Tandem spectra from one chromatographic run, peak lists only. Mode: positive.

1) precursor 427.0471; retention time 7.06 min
#Product m/z  rel_int
136.923  55.4
151.183  73.0
185.137  71.6
211.156  83.8
213.139  58.1
223.054  43.2
224.936  54.1
273.884  41.9
311.304  50.0
329.252  44.6
344.190  47.3
353.909  43.2
359.400  41.9
371.241  47.3
384.072  51.4
385.169  59.5
389.316  43.2
405.234  100.0
424.232  40.5
425.213  85.1
425.288  47.3
425.360  60.8

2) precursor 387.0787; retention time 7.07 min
#Product m/z  rel_int
123.116  44.0
131.077  42.0
149.135  44.0
153.022  43.0
220.887  35.0
221.224  60.0
222.240  42.0
229.077  42.0
239.239  42.0
248.195  36.0
269.280  36.0
317.014  39.0
329.176  39.0
333.171  41.0
340.927  32.0
343.205  56.0
354.722  39.0
377.169  43.0
379.333  51.0
381.021  41.0
385.228  65.0
385.292  100.0

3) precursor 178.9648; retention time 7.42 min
#Product m/z  rel_int
104.057  20.1
105.066  6.5
113.077  9.6
118.046  11.8
119.045  19.2
133.067  45.8
133.097  14.4
149.120  22.7
160.063  18.8
160.108  21.8
161.062  100.0
162.065  14.8
177.159  23.1

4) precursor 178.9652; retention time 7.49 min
#Product m/z  rel_int
109.063  8.8
113.003  19.2
118.048  10.4
133.069  13.8
143.965  22.7
147.098  16.5
160.879  14.2
161.062  100.0
162.073  17.7
170.926  10.0
172.224  24.2
177.095  19.2

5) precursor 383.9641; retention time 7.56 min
#Product m/z  rel_int
195.150  43.7
214.952  4.5
251.255  33.6
272.069  41.8
280.184  9.1
300.148  23.6
325.216  33.6
331.223  39.1
338.338  100.0
341.188  37.3
342.395  24.6
363.289  56.4
364.204  27.3
366.231  10.9
368.390  28.2
375.829  10.9
381.312  32.7
382.296  25.5
383.963  35.5

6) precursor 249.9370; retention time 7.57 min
#Product m/z  rel_int
105.033  10.1
128.944  3.1
151.066  23.3
165.166  27.7
175.056  28.3
175.992  24.5
176.037  36.5
177.070  27.7
182.101  25.8
191.101  27.7
202.071  25.8
203.072  52.2
204.082  23.9
225.086  25.1
232.023  29.6
232.073  100.0
233.084  35.2
248.114  40.9

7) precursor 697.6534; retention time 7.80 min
#Product m/z  rel_int
181.085  18.3
573.783  19.3
647.542  18.6
650.208  19.7
654.641  22.4
662.651  23.4
674.732  19.3
675.408  87.1
675.740  100.0
676.081  97.6
676.423  38.0
676.750  27.8
677.412  29.5
684.554  22.4
684.824  19.3
693.482  23.7
694.215  18.6
694.953  52.5
695.451  26.1
695.896  21.0
695.950  21.0
696.081  27.1

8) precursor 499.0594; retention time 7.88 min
#Product m/z  rel_int
165.991  84.1
226.954  84.1
249.024  11.4
336.773  91.0
360.945  100.0
376.385  86.4
381.274  88.7
403.041  18.2
427.238  79.6
429.908  77.3
457.330  47.7
458.241  54.6
463.188  75.0
479.314  68.2
496.284  61.4
497.224  91.0
497.282  65.9
497.371  95.4

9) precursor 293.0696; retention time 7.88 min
#Product m/z  rel_int
112.133  11.6
155.925  3.3
156.864  17.9
158.966  12.5
160.135  100.0
161.135  8.9
211.197  11.9
273.285  3.9
274.217  13.4
275.263  13.1
291.146  8.3
291.225  14.3

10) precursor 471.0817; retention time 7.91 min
#Product m/z  rel_int
175.892  36.0
216.183  30.8
239.236  25.0
242.844  20.9
305.381  32.6
312.274  24.4
328.216  27.3
342.325  28.5
388.904  23.3
399.784  26.7
415.258  23.8
417.447  27.9
426.859  24.4
435.135  31.4
453.334  22.7
461.335  30.8
465.731  29.6
467.797  39.0
468.290  22.1
469.290  21.5
469.343  100.0
469.370  45.9

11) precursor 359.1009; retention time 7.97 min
#Product m/z  rel_int
107.968  5.3
125.138  35.4
137.021  17.7
138.135  38.1
151.156  28.3
155.183  36.3
165.166  39.8
209.194  30.1
249.259  35.4
267.267  33.6
269.329  46.0
273.203  8.0
301.201  31.9
306.832  41.6
341.309  100.0
342.309  49.6
343.235  31.0
343.305  38.9
344.745  23.0
354.003  28.3
359.099  33.6

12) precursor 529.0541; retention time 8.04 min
#Product m/z  rel_int
133.103  87.7
135.007  98.3
239.085  63.2
245.148  68.5
293.988  75.5
326.136  65.0
339.305  100.0
364.755  91.3
381.293  79.0
443.263  70.2
455.374  63.2
462.143  63.2
470.260  75.5
473.324  61.4
487.232  77.2
487.918  79.0
496.266  82.5
506.394  65.0
509.419  66.7
525.376  77.2
526.304  61.4
526.386  89.5

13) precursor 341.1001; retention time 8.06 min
#Product m/z  rel_int
135.007  20.6
199.196  50.8
261.216  84.1
267.269  63.5
273.071  36.5
293.275  60.3
300.200  42.8
325.328  65.1
329.227  36.5
339.250  65.1
339.279  25.4
339.364  100.0

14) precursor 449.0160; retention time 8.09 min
#Product m/z  rel_int
155.106  11.0
175.035  6.2
222.160  7.0
224.203  9.9
228.108  5.0
243.931  9.3
249.071  6.6
259.226  10.1
307.191  7.0
379.693  10.9
380.031  7.9
381.297  100.0
381.364  7.8
382.303  23.8
382.362  8.5
383.234  7.6
383.262  13.4
403.271  6.0
410.253  6.2
447.105  5.6
447.290  5.0
447.345  6.8

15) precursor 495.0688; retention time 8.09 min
#Product m/z  rel_int
127.113  91.4
163.164  67.2
166.065  100.0
226.959  48.3
257.106  62.1
257.923  79.3
265.255  67.2
274.194  43.1
297.956  65.5
324.158  65.5
333.825  44.8
365.268  56.9
381.304  53.4
407.078  48.3
433.749  94.9
434.915  79.3
435.861  70.7
451.391  44.8
453.380  51.7
471.205  43.1
493.300  44.8
493.350  69.0

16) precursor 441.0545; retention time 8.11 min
#Product m/z  rel_int
143.960  62.5
151.147  43.2
154.945  33.0
207.823  28.4
272.946  39.8
302.691  73.9
304.338  51.1
363.164  36.4
381.308  100.0
385.810  33.0
392.354  23.9
399.282  19.3
438.245  71.6
439.192  33.0
439.371  45.5

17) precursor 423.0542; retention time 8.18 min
#Product m/z  rel_int
105.853  76.3
133.074  67.3
133.106  78.2
150.135  40.0
155.893  70.9
193.018  10.9
216.923  61.8
226.949  52.7
233.733  72.7
280.221  60.0
280.341  65.4
301.705  90.9
309.999  29.1
346.198  67.3
377.382  89.1
382.319  72.7
385.245  80.0
403.960  100.0
418.443  41.8
421.262  58.2

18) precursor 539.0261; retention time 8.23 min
#Product m/z  rel_int
158.969  32.7
226.950  40.6
264.928  31.7
311.305  39.6
312.291  35.6
314.256  32.7
362.925  39.6
385.251  43.5
390.979  49.5
401.931  39.6
406.954  37.6
424.839  51.5
452.846  43.5
469.237  56.4
477.585  59.4
500.250  34.7
505.422  35.6
507.299  55.4
517.734  32.7
536.304  34.7
537.309  33.6
537.370  100.0

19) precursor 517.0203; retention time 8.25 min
#Product m/z  rel_int
135.004  48.8
162.048  52.5
227.136  46.3
245.135  46.3
311.933  60.0
312.302  46.3
327.282  65.0
352.720  43.8
379.918  50.0
381.286  56.2
382.308  52.5
449.317  51.2
451.006  60.0
455.349  35.0
475.312  43.8
485.297  48.8
498.392  36.2
514.329  52.5
515.278  42.5
515.351  100.0
515.410  48.8
515.423  56.2

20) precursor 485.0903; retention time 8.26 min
#Product m/z  rel_int
129.050  83.6
141.173  63.9
192.107  77.1
271.027  77.1
278.777  91.8
288.801  85.3
317.855  62.3
318.775  91.8
319.365  63.9
330.347  75.4
336.872  67.2
341.832  72.1
358.824  96.7
386.240  85.3
396.136  68.9
409.902  73.8
445.147  70.5
448.179  100.0
454.305  67.2
477.843  65.6
483.112  65.6
483.370  73.8

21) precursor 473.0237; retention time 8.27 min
#Product m/z  rel_int
185.897  57.3
251.013  68.6
270.981  58.4
271.984  37.1
311.297  51.7
312.298  36.0
335.992  46.1
338.986  40.5
339.969  47.2
407.967  30.3
413.249  50.6
434.235  38.2
439.280  32.6
443.779  57.3
451.341  45.0
453.775  71.9
455.353  38.2
457.381  37.1
458.352  41.6
462.336  55.0
470.376  100.0
471.341  94.4

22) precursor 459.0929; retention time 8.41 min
#Product m/z  rel_int
101.060  25.9
109.063  36.1
109.108  30.6
115.075  29.2
127.154  39.5
141.171  37.4
155.181  32.6
177.169  29.9
187.062  34.0
187.101  100.0
197.225  52.4
255.266  96.6
313.306  49.7
314.316  29.2
331.317  30.6
344.098  29.2
369.253  31.3
380.279  25.9
411.927  34.7
412.186  27.9
456.351  38.8
457.318  36.1

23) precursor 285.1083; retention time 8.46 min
#Product m/z  rel_int
103.076  100.0
115.075  47.7
132.081  37.2
149.135  45.4
164.946  52.4
173.153  11.6
187.174  68.6
227.202  51.2
231.215  45.4
233.794  27.9
241.259  58.2
243.229  34.9
247.243  40.7
265.278  45.4
283.160  59.3
283.271  20.9

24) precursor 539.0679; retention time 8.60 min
#Product m/z  rel_int
135.002  77.6
158.962  65.5
207.775  70.7
265.859  86.3
270.002  100.0
270.979  87.9
280.985  70.7
384.221  84.5
407.368  65.5
427.893  86.3
443.817  81.0
465.714  65.5
478.701  65.5
492.528  65.5
507.031  69.0
510.344  72.4
511.347  74.2
518.335  77.6
533.985  77.6
534.417  77.6
537.154  69.0
537.403  67.3

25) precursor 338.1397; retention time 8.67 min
#Product m/z  rel_int
111.082  33.0
135.002  48.4
171.124  56.1
172.185  30.8
177.169  46.2
205.209  33.0
224.936  52.8
233.222  37.4
240.243  39.6
251.227  48.4
254.242  40.7
266.147  35.2
282.282  55.0
296.333  47.3
299.294  48.4
303.309  67.1
304.303  38.5
315.676  42.9
319.094  48.4
321.262  37.4
321.316  100.0
321.737  40.7

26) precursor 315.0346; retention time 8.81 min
#Product m/z  rel_int
95.939  34.9
95.955  10.3
168.910  25.4
198.971  15.1
202.980  22.2
211.034  30.1
231.087  28.6
265.858  24.6
267.255  34.1
270.964  31.7
281.234  30.9
287.085  17.5
312.709  14.3
313.121  27.8
313.212  100.0
313.294  24.6

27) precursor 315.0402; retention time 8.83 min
#Product m/z  rel_int
130.958  8.5
143.042  66.1
149.062  59.3
243.201  28.8
249.886  25.4
251.066  76.3
268.203  8.5
284.209  76.3
294.110  44.1
298.365  100.0
304.254  76.3
313.216  98.4

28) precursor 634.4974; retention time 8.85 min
#Product m/z  rel_int
158.977  49.5
167.924  48.5
176.971  43.3
226.956  92.8
270.980  52.6
313.319  51.6
361.190  51.6
362.932  100.0
391.254  43.3
498.902  93.8
501.863  44.3
566.888  67.0
570.038  44.3
592.041  66.0
605.383  60.8
622.374  76.3
623.869  59.8
627.488  46.4
631.123  45.4
631.452  53.6
632.103  47.4
632.449  50.5

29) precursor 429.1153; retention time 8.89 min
#Product m/z  rel_int
80.868  16.9
119.091  18.3
133.103  22.7
142.073  21.2
156.087  19.4
156.809  18.3
158.965  40.3
175.117  23.1
200.116  16.9
200.144  22.3
226.951  100.0
230.205  18.0
232.190  16.9
235.245  18.0
315.263  17.6
383.262  17.6
426.359  62.3
427.234  17.2
427.274  28.2
427.290  18.7
427.306  40.7
427.368  78.4

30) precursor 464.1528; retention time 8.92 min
#Product m/z  rel_int
156.991  22.2
176.138  17.6
197.227  17.1
200.082  14.8
255.272  80.1
256.272  19.9
260.943  14.8
275.084  20.8
283.197  13.9
286.273  15.3
309.995  16.7
313.313  20.8
327.989  16.7
371.091  18.1
372.358  14.8
397.229  20.8
403.817  19.4
418.322  13.9
437.271  16.2
447.402  100.0
448.403  27.3
449.402  25.5

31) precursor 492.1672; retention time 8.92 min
#Product m/z  rel_int
113.134  37.3
139.152  31.3
150.016  34.7
198.225  39.0
239.153  39.8
242.857  22.9
255.270  100.0
256.265  39.0
337.127  31.3
425.188  29.7
425.363  31.3
426.356  26.3
447.389  40.7
447.418  76.3
448.400  38.1
451.353  28.8
452.355  39.8
459.204  30.5
469.444  50.8
470.359  36.5
489.308  28.0
490.207  30.5

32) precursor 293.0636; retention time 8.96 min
#Product m/z  rel_int
93.055  17.4
112.074  8.1
133.060  8.1
140.113  10.1
151.149  13.2
158.965  25.9
159.874  4.2
160.135  100.0
160.166  14.3
160.915  4.8
161.136  23.6
162.146  6.5
163.037  4.5
175.146  9.3
226.950  13.2
237.211  10.4
273.221  17.7
291.230  9.0

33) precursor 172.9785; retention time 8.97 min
#Product m/z  rel_int
156.069  65.1
158.102  100.0
171.059  72.1

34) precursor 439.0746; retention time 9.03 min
#Product m/z  rel_int
135.002  18.2
149.855  32.7
152.085  8.2
193.049  32.7
193.079  6.9
197.063  3.1
200.172  24.5
242.931  27.7
270.978  21.4
319.923  3.8
338.155  3.8
343.803  23.9
352.205  18.9
357.140  15.1
371.207  9.4
389.372  31.4
402.283  25.1
436.057  7.5
436.814  19.5
437.151  21.4
437.237  100.0
437.376  8.2

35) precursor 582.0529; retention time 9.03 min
#Product m/z  rel_int
158.967  68.8
205.912  53.2
227.199  54.5
250.874  63.6
270.942  62.3
283.278  51.9
341.108  58.4
446.893  64.9
446.971  87.0
447.906  62.3
461.318  71.4
514.926  54.5
515.888  59.7
541.757  57.1
552.627  58.4
555.179  81.8
555.278  55.8
574.380  54.5
579.299  63.6
579.417  81.8
580.420  100.0
580.425  54.5

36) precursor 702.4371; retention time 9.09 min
#Product m/z  rel_int
195.225  24.5
226.952  100.0
295.937  23.1
315.009  26.9
323.053  33.6
378.823  26.9
430.903  23.1
498.898  35.1
566.842  23.6
566.893  80.3
637.515  24.0
659.432  29.3
682.188  23.1
685.138  24.0
692.896  29.8
693.089  32.7
695.753  27.4
698.502  25.0
698.892  23.6
699.396  29.3
699.539  38.5
699.780  28.4

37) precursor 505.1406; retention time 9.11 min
#Product m/z  rel_int
127.167  65.8
145.968  50.7
156.184  50.7
173.082  49.3
175.135  68.5
235.981  61.6
255.267  100.0
256.272  52.1
291.207  58.9
300.369  50.7
311.153  47.9
313.308  52.1
321.880  56.2
371.333  53.4
389.014  53.4
389.183  47.9
389.368  65.8
421.257  47.9
437.188  56.2
459.221  47.9
465.331  58.9
503.291  60.3

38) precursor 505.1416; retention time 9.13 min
#Product m/z  rel_int
117.088  23.9
127.150  27.7
141.168  28.4
159.138  27.7
175.131  25.2
187.043  33.5
197.227  31.0
244.949  31.6
252.870  26.4
255.270  100.0
256.271  26.4
257.282  28.4
301.094  35.5
304.710  35.5
313.308  43.9
320.743  24.5
346.806  25.8
389.297  23.2
421.916  27.7
433.431  41.3
447.409  31.0
503.274  27.7

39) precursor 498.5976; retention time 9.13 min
#Product m/z  rel_int
90.980  10.8
127.988  12.2
130.052  13.2
130.156  6.3
158.962  15.0
226.955  100.0
294.945  15.0
297.249  5.9
362.926  47.7
363.933  13.6
430.924  19.9
431.924  11.8
459.772  7.0
468.294  16.0
477.417  17.4
485.342  15.7
495.261  9.8
495.566  10.8
496.314  12.5
496.400  18.1

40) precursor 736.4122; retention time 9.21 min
#Product m/z  rel_int
200.950  57.2
226.952  100.0
294.938  53.3
356.058  42.8
379.934  52.4
381.297  58.1
430.911  89.5
498.926  76.2
563.406  54.3
567.945  51.4
573.355  71.4
693.582  58.1
694.227  60.0
699.696  53.3
709.543  43.8
710.725  46.7
716.685  60.9
721.761  56.2
732.399  49.5
733.549  74.3
733.943  43.8
734.002  59.1

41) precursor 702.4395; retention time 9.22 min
#Product m/z  rel_int
226.953  100.0
227.970  20.9
315.002  23.1
430.909  33.8
491.927  20.4
498.922  24.0
511.306  18.2
566.893  56.9
572.402  21.8
634.944  24.4
658.037  25.8
678.751  22.7
678.854  19.1
685.606  25.3
692.869  21.8
693.251  28.4
698.753  32.0
699.393  28.9
699.515  47.6
699.985  18.7
700.038  22.7
700.423  28.0

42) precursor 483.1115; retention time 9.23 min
#Product m/z  rel_int
129.993  32.0
171.075  17.9
226.951  21.2
231.024  18.5
231.115  14.7
289.095  20.6
313.034  23.4
326.790  17.9
372.838  24.4
382.288  20.1
384.268  16.3
403.789  28.3
412.311  26.6
429.813  17.4
439.275  19.0
480.236  24.4
480.334  23.9
480.541  59.8
481.189  17.9
481.261  100.0
481.386  34.2
481.543  34.2

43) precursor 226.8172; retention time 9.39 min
#Product m/z  rel_int
90.980  34.1
116.950  30.4
120.103  21.0
153.959  31.9
158.966  100.0
170.079  15.9
179.954  33.3
186.981  33.3
195.106  31.2
197.108  35.5
199.126  28.3
210.113  41.3

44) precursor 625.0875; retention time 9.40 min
#Product m/z  rel_int
135.006  56.3
141.005  57.5
147.992  50.0
158.962  50.0
226.952  75.0
265.969  53.7
354.895  43.7
360.949  57.5
397.995  50.0
418.937  43.7
420.894  46.3
422.897  50.0
424.134  56.3
467.511  80.0
479.397  47.5
479.419  88.8
481.399  47.5
556.859  45.0
621.864  68.8
622.390  100.0
623.369  86.2
623.423  46.3

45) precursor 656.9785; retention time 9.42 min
#Product m/z  rel_int
216.929  38.5
232.053  32.6
249.118  32.6
309.946  35.5
327.910  32.6
336.926  56.3
362.921  34.1
401.225  33.3
411.386  38.5
518.979  33.3
521.130  33.3
547.864  39.3
566.915  42.2
585.479  34.8
586.379  34.1
586.468  43.0
587.966  34.1
631.352  43.0
653.458  80.8
654.445  48.9
655.089  60.7
655.468  100.0

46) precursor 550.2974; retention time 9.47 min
#Product m/z  rel_int
100.124  38.7
142.941  94.6
158.960  48.4
237.071  34.4
277.019  48.4
280.978  44.1
296.355  46.3
298.348  100.0
341.865  37.6
374.265  50.5
411.117  50.5
411.904  40.9
419.230  47.3
432.880  71.0
437.996  35.5
479.215  35.5
483.161  44.1
503.091  36.6
511.286  68.8
518.482  57.0
548.341  43.0
550.295  37.6

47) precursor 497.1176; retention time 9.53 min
#Product m/z  rel_int
90.976  3.2
158.961  4.7
169.850  4.5
214.113  4.0
226.859  4.0
226.953  100.0
233.076  5.0
259.844  4.5
294.981  6.7
313.829  4.8
358.992  4.3
360.906  4.9
362.925  11.1
383.234  3.5
393.430  5.0
457.818  3.8
458.939  6.3
463.767  5.6
494.573  8.6
495.254  7.8
495.297  8.9
495.560  8.1

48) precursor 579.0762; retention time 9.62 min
#Product m/z  rel_int
135.010  43.3
164.924  81.5
241.998  35.1
242.926  41.2
270.982  55.6
287.071  45.4
295.316  40.2
299.166  46.4
315.011  95.9
407.692  41.2
446.873  40.2
483.230  38.1
511.917  38.1
533.114  40.2
547.337  55.6
551.363  40.2
575.435  41.2
576.369  45.4
576.890  100.0
577.308  37.1
577.402  55.6
577.445  62.9

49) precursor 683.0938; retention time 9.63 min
#Product m/z  rel_int
165.015  68.2
199.100  68.2
205.161  56.1
216.235  59.1
231.124  59.1
270.983  68.2
297.211  68.2
305.293  68.2
331.172  59.1
423.338  62.1
429.259  59.1
435.221  69.7
474.957  71.2
478.991  84.8
597.398  77.3
598.320  63.6
625.396  68.2
666.604  63.6
671.680  100.0
679.927  63.6
680.487  60.6
681.438  57.6

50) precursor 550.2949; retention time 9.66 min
#Product m/z  rel_int
142.940  69.6
158.917  53.6
173.082  91.3
270.280  63.8
280.264  69.6
294.770  53.6
298.344  62.3
298.733  62.3
299.353  60.9
362.937  75.4
371.302  59.4
379.919  59.4
417.362  59.4
447.211  75.4
478.987  72.5
481.259  100.0
481.548  95.7
503.470  59.4
507.241  73.9
511.283  62.3
546.175  59.4
548.626  59.4

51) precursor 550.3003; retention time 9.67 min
#Product m/z  rel_int
135.005  41.4
152.071  40.4
226.962  40.4
249.043  40.4
249.222  35.4
262.247  33.3
282.956  33.3
285.964  39.4
298.347  100.0
306.154  48.5
313.193  40.4
320.867  37.4
365.862  39.4
373.723  35.4
390.189  42.4
422.869  37.4
423.045  52.5
481.262  42.4
533.534  43.4
537.906  34.4
538.266  48.5
538.501  45.5

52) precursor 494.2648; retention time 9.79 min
#Product m/z  rel_int
133.106  44.4
155.087  38.4
217.105  42.4
226.956  36.4
242.274  47.5
258.931  43.4
270.002  53.6
270.316  100.0
270.979  97.0
271.315  44.4
288.791  41.4
315.139  37.4
362.948  37.4
406.950  32.3
425.134  49.5
446.824  37.4
463.278  41.4
491.290  40.4
491.441  38.4
492.134  31.3
492.306  81.8
494.269  34.4

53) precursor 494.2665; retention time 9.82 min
#Product m/z  rel_int
172.815  65.2
185.153  53.9
226.949  100.0
242.285  48.4
243.288  46.1
270.313  68.6
270.987  53.9
311.159  51.7
313.118  43.8
313.192  48.4
323.120  48.4
323.159  46.1
352.391  46.1
378.829  60.7
398.364  45.0
451.395  55.1
455.187  55.1
464.734  43.8
484.271  70.8
491.846  53.9
492.130  57.3
492.284  66.3

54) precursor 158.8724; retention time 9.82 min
#Product m/z  rel_int
88.876  67.6
98.103  74.3
133.078  64.8
146.087  100.0
157.075  54.1

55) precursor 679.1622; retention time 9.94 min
#Product m/z  rel_int
120.066  30.6
135.004  76.4
226.949  58.6
251.188  33.8
255.275  78.3
270.980  100.0
313.312  73.9
314.322  38.2
372.360  30.6
447.903  29.9
474.948  39.5
475.953  38.8
611.476  31.2
613.338  31.8
626.493  30.6
628.642  44.6
642.918  30.6
649.165  44.6
656.048  38.8
660.163  33.1
676.481  36.3
677.347  34.4

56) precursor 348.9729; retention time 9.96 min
#Product m/z  rel_int
144.856  7.2
218.169  50.7
234.980  7.2
277.033  10.1
346.160  52.1
347.128  87.0
347.175  100.0
347.222  71.0

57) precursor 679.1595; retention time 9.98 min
#Product m/z  rel_int
135.004  54.2
142.173  41.6
159.975  36.6
168.198  43.0
175.139  42.3
197.233  46.5
200.996  33.8
255.269  73.9
256.271  35.2
270.976  100.0
311.926  34.5
313.310  43.7
315.002  34.5
319.984  38.0
406.954  45.8
472.919  52.8
474.937  35.9
545.242  38.7
643.408  34.5
660.727  46.5
667.599  36.6
675.471  54.9

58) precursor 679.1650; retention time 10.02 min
#Product m/z  rel_int
127.154  100.0
135.002  49.3
197.224  61.6
202.080  75.4
265.969  75.4
291.207  57.6
309.222  46.6
311.285  58.9
314.324  54.8
331.350  53.4
367.260  57.6
474.932  46.6
475.952  58.9
542.929  48.0
581.293  50.7
611.343  54.8
648.444  50.7
653.873  50.7
658.139  67.1
665.691  91.8
665.851  56.2
677.294  50.7

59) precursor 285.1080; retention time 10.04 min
#Product m/z  rel_int
131.118  100.0
177.167  62.0
185.162  90.0
215.052  26.0
215.148  52.0
227.205  74.0
229.219  42.0
237.997  96.0
243.885  66.0
265.245  74.0
283.191  86.0

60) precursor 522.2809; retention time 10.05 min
#Product m/z  rel_int
184.888  35.5
197.979  34.6
268.304  24.3
269.312  25.2
270.314  100.0
271.325  45.8
285.126  28.0
298.352  64.5
299.359  18.7
302.712  26.2
333.716  42.1
381.277  35.5
456.823  32.7
518.907  22.4

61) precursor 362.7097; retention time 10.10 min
#Product m/z  rel_int
158.082  21.5
158.966  100.0
226.950  65.8
316.080  14.3
361.112  33.8
361.159  17.7

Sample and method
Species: Homo sapiens
Instrument: maXis
This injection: clinical group: healthy; method: electrospray ionization (positive), C18 reverse phase, maXis Impact; extract: ethanol-water (1:1); material: skin swab
Study: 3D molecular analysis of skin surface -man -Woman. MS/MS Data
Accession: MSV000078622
